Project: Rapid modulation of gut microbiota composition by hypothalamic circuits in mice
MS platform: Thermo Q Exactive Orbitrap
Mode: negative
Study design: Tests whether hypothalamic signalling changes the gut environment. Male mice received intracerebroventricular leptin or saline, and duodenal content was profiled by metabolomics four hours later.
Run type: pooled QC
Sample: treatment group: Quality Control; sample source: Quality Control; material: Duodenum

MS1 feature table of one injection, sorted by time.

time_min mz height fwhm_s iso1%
9.94 80.9952 1.0e5 28 -
9.94 199.0199 8.0e4 44 -
9.94 133.0240 7.6e4 38 -
9.94 115.0414 7.5e4 64 -
9.99 386.2044 4.8e5 13 -
9.99 365.1599 3.8e5 16 -
9.99 531.2768 2.3e5 9 -
9.99 80.9556 1.8e5 28 -
9.99 187.0201 1.3e5 38 -
9.99 88.9886 1.1e5 64 -
9.99 238.0204 5.9e4 38 -
9.99 183.0057 5.4e4 38 -
9.99 82.9928 4.8e4 22 -
10.04 80.9778 5.5e5 22 -
10.04 90.9808 3.1e5 44 -
10.04 80.9790 1.5e5 19 -
10.04 196.8119 1.4e5 12 -
10.04 190.9293 1.4e5 67 -
10.04 122.0260 9.6e4 118 -
10.04 155.8668 9.4e4 22 -
10.04 132.9747 8.7e4 54 -
10.04 116.0084 7.9e4 64 -
10.04 173.0828 7.0e4 35 -
10.04 310.9316 6.8e4 16 -
10.09 245.9842 9.1e5 35 -
10.09 201.8027 7.3e5 12 -
10.09 302.1720 6.0e5 41 16
10.09 249.0914 5.8e5 9 -
10.09 409.1859 5.4e5 12 -
10.09 338.1487 5.1e5 12 -
10.09 193.8162 3.4e5 12 -
10.09 200.9555 3.3e5 73 -
10.09 389.2044 2.7e5 31 -
10.09 197.0229 2.5e5 41 -
10.09 296.9814 2.4e5 19 -
10.09 317.0103 2.3e5 16 -
10.09 471.2568 1.4e5 13 -
10.09 153.8697 1.0e5 28 -
10.09 460.2409 9.8e4 44 -
10.09 300.1563 9.7e4 19 -
10.09 180.9007 8.8e4 25 -
10.09 498.2889 6.9e4 19 -
10.14 487.2517 6.6e5 9 -
10.14 133.0208 4.2e5 70 -
10.14 278.1143 2.8e5 16 -
10.14 400.2200 2.6e5 19 -
10.14 390.8704 2.4e5 22 -
10.14 210.9837 2.3e5 77 -
10.14 439.1967 1.9e5 19 -
10.14 360.1774 1.7e5 19 -
10.14 346.1621 1.7e5 32 -
10.14 273.0200 1.6e5 38 -
10.14 102.9578 1.4e5 35 -
10.14 112.9889 1.4e5 29 -
10.14 431.2151 1.1e5 19 -
10.14 427.1422 1.1e5 16 -
10.14 175.9427 8.5e4 35 -
10.14 229.0062 8.4e4 35 -
10.14 133.0574 8.2e4 25 -
10.14 84.0096 7.2e4 77 -
10.14 146.9398 5.1e4 25 -
10.20 133.0113 3.9e5 25 -
10.20 154.9997 3.6e5 64 -
10.20 208.9351 3.2e5 28 -
10.20 415.2199 1.6e5 19 -
10.20 381.1541 1.3e5 16 -
10.20 472.2411 1.3e5 9 -
10.20 103.0048 1.2e5 67 -
10.20 187.0985 1.1e5 41 -
10.20 172.0989 9.8e4 38 -
10.20 435.1900 9.3e4 44 -
10.20 80.9943 8.1e4 38 -
10.20 80.9172 5.6e4 38 -
10.20 212.9994 5.0e4 25 -
10.25 116.0730 8.9e5 29 -
10.25 244.1303 7.3e5 13 -
10.25 195.0517 6.5e5 44 8
10.25 187.8617 5.1e5 28 -
10.25 405.1450 5.0e5 13 -
10.25 158.8477 4.5e5 28 -
10.25 164.9873 4.3e5 13 -
10.25 221.9033 4.0e5 28 -
10.25 146.0470 3.9e5 41 -
10.25 189.8588 3.5e5 19 -
10.25 199.0385 3.2e5 28 -
10.25 151.0622 2.9e5 29 -
10.25 137.1056 2.7e5 29 -
10.25 345.1781 2.6e5 25 -
10.25 186.9347 2.2e5 44 -
10.25 280.1069 2.2e5 13 -
10.25 223.9004 2.1e5 22 -
10.25 130.0521 1.6e5 64 -
10.25 122.0869 1.4e5 19 -
10.25 157.9322 1.3e5 28 -
10.25 389.2462 1.2e5 31 -
10.25 116.0366 1.2e5 64 -
10.25 187.0387 1.1e5 22 -
10.25 120.0711 1.1e5 22 -
10.25 201.0359 1.0e5 16 -
10.25 176.0937 8.3e4 38 -
